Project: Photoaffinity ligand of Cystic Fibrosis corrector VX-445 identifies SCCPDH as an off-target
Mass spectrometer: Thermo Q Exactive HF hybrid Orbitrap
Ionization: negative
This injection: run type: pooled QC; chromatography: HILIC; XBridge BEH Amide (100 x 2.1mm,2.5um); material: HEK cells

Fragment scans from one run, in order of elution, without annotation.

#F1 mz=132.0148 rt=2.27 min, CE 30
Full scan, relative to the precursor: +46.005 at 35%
Mass,Abundance
54.9704,88.1
76.3903,100.0

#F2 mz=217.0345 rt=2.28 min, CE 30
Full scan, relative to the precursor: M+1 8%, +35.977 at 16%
Mass,Abundance
57.9261,10.0
131.0119,14.0
197.0025,12.9
212.8094,13.6
217.0344,100.0

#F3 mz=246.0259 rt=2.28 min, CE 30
Mass,Abundance
167.0362,9.3
200.0218,26.4
218.0310,100.0
235.1058,10.3
246.0260,99.2

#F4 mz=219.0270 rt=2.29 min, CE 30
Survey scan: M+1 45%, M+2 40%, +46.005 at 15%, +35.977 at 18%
Mass,Abundance
87.0064,5.0
88.0402,11.4
89.0436,5.7
91.9896,3.7
124.0784,4.5
132.9893,6.2
146.0819,4.5
147.0849,5.8
157.1056,4.0
169.1515,4.1
170.9862,6.8
178.9920,5.8
198.9818,13.7
201.0165,5.1
211.8328,7.7
219.0275,100.0

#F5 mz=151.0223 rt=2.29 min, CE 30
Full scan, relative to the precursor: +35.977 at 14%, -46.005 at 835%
Mass,Abundance
131.0130,100.0
139.6519,19.6

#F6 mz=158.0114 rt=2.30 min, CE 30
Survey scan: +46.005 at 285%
Mass,Abundance
87.0066,4.0
104.0206,3.8
130.0165,100.0
131.0128,32.8
148.0274,3.1
158.0117,14.7

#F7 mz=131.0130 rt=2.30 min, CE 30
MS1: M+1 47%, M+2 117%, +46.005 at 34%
Mass,Abundance
56.3728,50.7
56.7268,54.8
67.2693,50.2
70.0314,50.9
70.2752,63.4
78.3457,43.2
79.3410,57.2
131.0133,100.0

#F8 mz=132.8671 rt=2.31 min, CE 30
Mass,Abundance
76.8686,6.3
111.3594,5.5
132.8672,100.0

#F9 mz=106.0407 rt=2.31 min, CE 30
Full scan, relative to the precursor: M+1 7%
Mass,Abundance
50.2386,48.5
51.0648,45.3
65.0145,95.9
106.0405,100.0

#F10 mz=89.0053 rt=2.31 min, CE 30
Mass,Abundance
56.0676,100.0
64.4838,92.2

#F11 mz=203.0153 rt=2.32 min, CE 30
Mass,Abundance
115.0399,4.2
116.9948,4.5
129.0203,46.5
130.0166,29.1
141.0359,17.6
157.0154,100.0
158.0117,64.6
175.0208,3.7
182.9868,9.0

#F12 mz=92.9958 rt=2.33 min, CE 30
Mass,Abundance
70.2381,13.0
72.5545,10.1
74.8608,10.4
90.1358,10.6
92.9958,100.0

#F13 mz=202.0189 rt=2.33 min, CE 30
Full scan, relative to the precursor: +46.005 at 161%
Mass,Abundance
60.0470,31.8
128.0238,46.6
140.0146,36.5
140.0388,43.4
141.0361,86.9
156.0168,100.0
157.0150,55.8
174.0237,34.7

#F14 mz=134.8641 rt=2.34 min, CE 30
Mass,Abundance
53.7104,3.8
62.9216,4.3
78.6427,4.2
85.1364,4.8
93.3692,4.6
119.4729,4.4
134.8647,100.0

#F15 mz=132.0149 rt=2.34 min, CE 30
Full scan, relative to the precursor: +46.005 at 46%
Mass,Abundance
59.6929,95.1
72.0257,100.0
109.8324,97.2
113.5796,89.6

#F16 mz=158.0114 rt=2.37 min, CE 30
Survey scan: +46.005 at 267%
Mass,Abundance
86.0104,4.2
114.9326,3.0
130.0164,100.0
131.0128,32.2
158.0116,13.5

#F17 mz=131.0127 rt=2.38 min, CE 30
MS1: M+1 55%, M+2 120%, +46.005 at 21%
Mass,Abundance
51.9163,92.0
69.8808,100.0
99.3614,95.0
99.6665,92.9

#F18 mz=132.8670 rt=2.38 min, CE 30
Mass,Abundance
60.9445,4.2
63.0467,4.7
93.0301,4.1
132.8672,100.0

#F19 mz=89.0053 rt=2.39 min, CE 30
Mass,Abundance
65.0315,84.2
66.7509,88.5
80.0817,100.0

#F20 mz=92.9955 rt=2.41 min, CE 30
Mass,Abundance
52.9907,11.5
65.0141,13.5
66.0826,11.7
92.9958,100.0

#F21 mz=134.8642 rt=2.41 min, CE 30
Mass,Abundance
57.6641,3.6
60.3252,4.3
72.1250,3.5
119.2476,3.4
134.8648,100.0

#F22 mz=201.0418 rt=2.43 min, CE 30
Mass,Abundance
89.0244,100.0
115.0201,4.9
129.0357,5.0
180.9913,4.9
201.0402,40.0

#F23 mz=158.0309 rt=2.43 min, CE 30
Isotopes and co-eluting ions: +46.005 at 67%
Mass,Abundance
72.4884,70.5
73.3789,59.8
74.7929,58.7
99.9253,67.4
116.1694,69.2
130.0163,100.0
143.8640,97.0
151.3166,82.4

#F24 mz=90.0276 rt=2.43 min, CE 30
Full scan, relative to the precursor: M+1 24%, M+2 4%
Mass,Abundance
72.0172,5.5
88.0119,3.2
90.0278,100.0

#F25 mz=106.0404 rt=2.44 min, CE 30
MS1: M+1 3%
Mass,Abundance
65.0143,100.0
85.3084,40.7
88.9992,44.7
104.1914,45.8

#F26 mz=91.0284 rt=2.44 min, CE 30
Mass,Abundance
66.1126,4.0
91.0285,100.0

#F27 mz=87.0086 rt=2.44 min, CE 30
Mass,Abundance
53.4111,28.3
61.1197,33.8
76.3960,35.0
82.9113,28.1
87.0088,100.0

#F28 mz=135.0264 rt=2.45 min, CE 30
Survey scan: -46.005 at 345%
Mass,Abundance
72.9410,4.0
73.9019,5.2
94.9927,5.2
115.0201,100.0

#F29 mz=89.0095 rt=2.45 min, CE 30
Mass,Abundance
61.0758,12.2
71.0139,100.0
87.0089,63.9

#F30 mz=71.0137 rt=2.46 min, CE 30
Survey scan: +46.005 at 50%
Mass,Abundance
52.7554,20.9
53.0926,22.5
55.9340,19.9
71.0138,100.0

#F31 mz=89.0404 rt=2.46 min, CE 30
Mass,Abundance
65.9580,11.6
71.0138,100.0
87.0088,53.1
87.0794,12.2

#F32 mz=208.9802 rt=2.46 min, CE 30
Mass,Abundance
53.0334,24.7
54.9523,26.5
92.9956,100.0
125.0013,26.9
142.9915,41.3
145.0081,42.2
180.9874,30.9
188.9972,34.4
192.1770,25.5

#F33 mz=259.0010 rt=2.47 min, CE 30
Mass,Abundance
60.9875,29.1
115.0200,56.5
154.9917,61.9
174.9987,100.0
195.0060,30.9
230.9860,40.9
238.9928,60.5
259.0026,53.0

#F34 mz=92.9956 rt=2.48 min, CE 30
Mass,Abundance
50.9782,8.6
71.8752,9.5
92.9958,100.0

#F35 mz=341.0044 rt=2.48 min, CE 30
Mass,Abundance
86.0600,31.5
216.9889,49.8
236.9956,100.0
280.9870,55.5
295.7007,36.6
336.0245,34.0

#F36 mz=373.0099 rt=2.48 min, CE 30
Mass,Abundance
56.6392,45.0
143.2200,53.5
188.4062,46.2
228.9897,76.3
248.9951,100.0

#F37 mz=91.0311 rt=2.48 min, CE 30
Mass,Abundance
71.0138,2.0
73.0179,3.5
89.0129,3.1
91.0285,100.0

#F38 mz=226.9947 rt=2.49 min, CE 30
Mass,Abundance
73.9614,24.9
115.0202,100.0
142.9922,82.0
162.9981,57.4
166.9917,39.1
187.0004,54.9
206.9879,54.3
226.9927,72.2

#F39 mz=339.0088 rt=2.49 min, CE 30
Mass,Abundance
67.0422,41.0
68.0516,40.5
100.1099,63.3
278.9882,100.0
298.9944,66.9
336.1848,49.7

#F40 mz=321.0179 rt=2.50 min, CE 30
Mass,Abundance
126.0252,64.8
176.9964,79.4
192.9896,70.3
216.9897,88.7
236.9945,78.5
260.9946,71.5
281.0023,77.9
300.9913,100.0

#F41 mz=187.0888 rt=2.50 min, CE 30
Mass,Abundance
71.0138,6.2
115.0199,100.0

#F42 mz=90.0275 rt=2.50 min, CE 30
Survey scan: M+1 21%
Mass,Abundance
62.0855,1.1
72.0172,5.7
88.0119,3.2
90.0276,100.0

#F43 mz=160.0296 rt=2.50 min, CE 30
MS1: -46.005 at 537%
Mass,Abundance
50.9843,40.7
70.1046,43.8
114.0237,100.0
115.0196,87.5
130.0108,47.9

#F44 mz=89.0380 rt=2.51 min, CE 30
Mass,Abundance
71.0139,100.0
87.0087,36.8

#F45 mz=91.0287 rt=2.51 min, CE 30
Mass,Abundance
67.7068,1.2
73.0178,4.0
82.5308,1.3
83.5579,1.5
89.0128,2.8
91.0285,100.0

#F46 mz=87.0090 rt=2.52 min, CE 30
Mass,Abundance
67.7535,11.2
75.8315,9.9
87.0087,100.0

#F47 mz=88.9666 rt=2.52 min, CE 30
Mass,Abundance
71.0136,100.0
87.0085,40.6

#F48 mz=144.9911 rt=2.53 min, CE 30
Mass,Abundance
53.3568,56.5
87.0086,100.0
88.5026,51.2
101.7649,52.5
104.9949,61.9

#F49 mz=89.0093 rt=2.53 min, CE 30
Mass,Abundance
71.0139,100.0
72.9929,15.8
87.0087,70.7

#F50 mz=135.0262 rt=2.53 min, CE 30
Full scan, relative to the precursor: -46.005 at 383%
Mass,Abundance
56.2714,6.0
61.1339,5.4
71.2306,7.0
96.1196,5.6
99.3337,6.0
115.0200,100.0

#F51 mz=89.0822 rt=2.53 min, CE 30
Mass,Abundance
71.0139,100.0
72.9930,9.6
87.0088,68.9
